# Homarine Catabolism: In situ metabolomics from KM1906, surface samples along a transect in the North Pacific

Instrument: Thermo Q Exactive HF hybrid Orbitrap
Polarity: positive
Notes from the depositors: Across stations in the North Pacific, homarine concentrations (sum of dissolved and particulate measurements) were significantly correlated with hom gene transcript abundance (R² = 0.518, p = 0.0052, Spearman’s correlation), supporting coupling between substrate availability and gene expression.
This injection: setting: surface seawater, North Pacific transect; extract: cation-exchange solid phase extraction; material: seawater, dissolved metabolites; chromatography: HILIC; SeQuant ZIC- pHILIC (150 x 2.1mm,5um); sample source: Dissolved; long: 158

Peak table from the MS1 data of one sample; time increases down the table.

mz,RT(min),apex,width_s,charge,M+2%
133.084,5.43,3.1e4,23,-,-
243.207,5.43,2.1e4,34,-,-
117.139,5.43,2.1e4,21,-,-
148.993,5.45,5.0e4,39,-,-
399.109,5.45,3.6e4,66,-,-
182.109,5.45,2.8e4,15,-,-
126.066,5.45,2.6e4,16,-,-
428.276,5.45,2.4e4,17,-,-
89.060,5.45,2.3e4,21,-,-
198.149,5.45,2.0e4,27,-,-
358.234,5.46,3.2e4,20,-,-
137.048,5.46,2.7e4,9,-,-
65.027,5.46,1.7e4,5,-,-
141.162,5.48,3.4e4,11,-,-
180.096,5.48,2.9e4,25,-,-
117.102,5.48,2.6e4,12,-,-
179.064,5.48,1.8e4,16,-,-
77.039,5.49,3.3e4,34,-,-
71.069,5.49,2.7e4,17,-,-
151.097,5.49,2.7e4,70,-,-
208.934,5.49,2.1e4,12,-,-
140.950,5.49,1.8e4,9,-,-
227.361,5.51,3.8e4,29,-,-
384.358,5.51,3.6e4,79,-,-
313.176,5.51,3.2e4,35,-,-
248.164,5.51,3.0e4,54,-,-
98.060,5.51,2.1e4,6,-,-
273.254,5.51,2.1e4,6,-,-
183.149,5.51,2.0e4,10,-,-
183.168,5.51,1.8e4,8,-,-
360.180,5.52,4.1e4,18,-,-
151.091,5.52,2.5e4,5,-,-
391.961,5.52,2.1e4,6,-,-
140.641,5.54,5.7e4,24,-,-
119.061,5.54,5.6e4,37,-,-
134.118,5.54,3.1e4,29,-,-
91.050,5.54,2.7e4,8,-,-
225.135,5.54,2.5e4,11,-,-
384.403,5.55,5.4e4,95,-,-
141.508,5.55,4.5e4,24,-,-
